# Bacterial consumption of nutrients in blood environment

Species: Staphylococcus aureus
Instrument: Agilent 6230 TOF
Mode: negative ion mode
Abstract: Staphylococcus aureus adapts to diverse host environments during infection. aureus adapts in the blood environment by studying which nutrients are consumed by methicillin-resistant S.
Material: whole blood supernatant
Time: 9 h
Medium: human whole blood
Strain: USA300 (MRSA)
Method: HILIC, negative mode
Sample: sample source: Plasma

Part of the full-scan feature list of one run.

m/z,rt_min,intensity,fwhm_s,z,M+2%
748.826,7.25,1.1e4,82,-,-
826.808,7.25,7.2e3,87,-,-
893.796,7.25,7.1e3,86,-,-
469.899,7.25,6.4e3,10,-,-
900.773,7.27,8.1e3,102,-,-
1138.734,7.28,7.2e3,85,-,-
994.761,7.30,7.8e3,85,-,-
1070.748,7.30,7.5e3,87,1,-
1172.723,7.30,7.2e3,76,-,-
401.913,7.30,6.8e3,89,-,-
1146.715,7.30,6.6e3,81,-,-
824.806,7.32,3.0e4,103,1,-
892.793,7.32,2.1e4,94,-,-
1112.728,7.32,1.1e4,87,1,-
1002.761,7.32,8.0e3,94,-,-
317.952,7.32,6.5e3,28,-,-
680.839,7.33,1.0e4,99,-,-
790.795,7.33,9.7e3,123,-,-
757.823,7.35,8.9e3,97,-,-
968.764,7.40,8.1e3,60,-,-
934.776,7.42,9.4e3,89,-,-
689.836,7.42,9.1e3,114,-,-
1180.718,7.42,8.7e3,84,-,-
910.782,7.42,6.0e3,16,-,-
1045.744,7.43,5.9e3,74,-,-
334.920,7.45,6.1e3,22,-,-
840.780,7.47,2.3e4,109,-,-
706.836,7.47,9.8e3,14,-,-
1044.741,7.48,1.2e4,95,-,-
858.788,7.48,9.5e3,93,-,-
731.815,7.48,6.1e3,95,-,-
1181.719,7.48,6.1e3,84,-,-
884.794,7.48,6.0e3,41,-,-
111.856,7.50,7.2e3,15,-,-
1078.733,7.52,7.1e3,27,1,-
832.786,7.53,9.2e3,102,-,-
622.846,7.57,9.0e3,114,-,-
112.040,7.57,6.6e3,19,-,-
1154.712,7.57,6.5e3,83,-,-
866.789,7.58,1.0e4,95,-,-
1022.724,7.60,7.1e3,23,-,-
212.922,7.62,6.7e3,24,-,-
976.755,7.63,1.4e4,101,-,-
690.834,7.63,8.1e3,108,-,-
942.752,7.63,7.7e3,76,-,-
1196.692,7.65,7.8e3,85,-,-
638.843,7.65,7.4e3,20,-,-
908.768,7.68,1.8e4,100,-,-
1022.710,7.68,7.0e3,8,-,-
1078.722,7.68,6.0e3,63,-,-
1035.720,7.70,6.2e3,15,-,-
977.757,7.70,6.1e3,99,-,-
1120.713,7.75,8.2e3,113,-,-
402.908,7.77,7.7e3,138,-,-
722.818,7.80,9.7e3,80,-,-
136.987,7.80,6.1e3,26,-,-
553.864,7.80,6.1e3,123,-,-
1010.740,7.82,7.3e3,90,-,-
1086.725,7.83,7.8e3,80,-,-
1121.716,7.83,6.0e3,100,-,-
798.802,7.85,1.2e4,107,-,-
909.771,7.85,7.8e3,94,-,-
1022.726,7.87,7.5e3,8,-,-
469.902,7.90,6.7e3,119,-,-
978.762,7.90,5.8e3,25,-,-
950.751,7.92,7.6e3,73,-,-
1021.636,7.93,9.5e3,12,-,-
764.801,7.93,9.4e3,86,-,-
758.821,7.93,8.5e3,107,-,-
537.887,7.95,6.8e3,46,-,-
910.772,7.97,6.6e3,70,-,-
696.813,7.98,8.3e3,76,-,-
1188.696,8.00,6.1e3,95,-,-
170.944,8.02,6.6e3,119,-,-
212.922,8.02,5.8e3,7,-,-
621.849,8.03,7.5e3,119,-,-
112.039,8.05,8.8e3,37,-,-
1018.739,8.05,7.1e3,78,-,-
814.777,8.08,1.0e4,96,-,-
1128.705,8.08,8.4e3,91,-,-
842.788,8.08,7.6e3,92,-,-
90.126,8.08,5.8e3,7,-,-
1038.008,8.10,6.9e3,32,-,-
841.785,8.11,7.4e3,105,-,-
612.850,8.15,6.2e3,75,-,-
730.815,8.16,1.2e4,117,-,-
654.831,8.16,8.1e3,85,-,-
470.896,8.18,6.6e3,124,-,-
772.793,8.20,2.9e4,110,-,-
874.767,8.21,8.4e3,71,1,-
111.860,8.21,7.3e3,10,-,-
322.892,8.21,6.1e3,7,-,-
302.004,8.23,5.8e3,8,-,-
940.681,8.25,8.7e3,16,-,-
882.764,8.25,8.7e3,108,-,-
984.734,8.25,7.5e3,93,1,-
136.986,8.26,7.5e3,18,-,-
458.867,8.26,6.4e3,77,-,-
1052.723,8.26,6.1e3,101,1,-
924.742,8.30,1.3e4,102,-,-
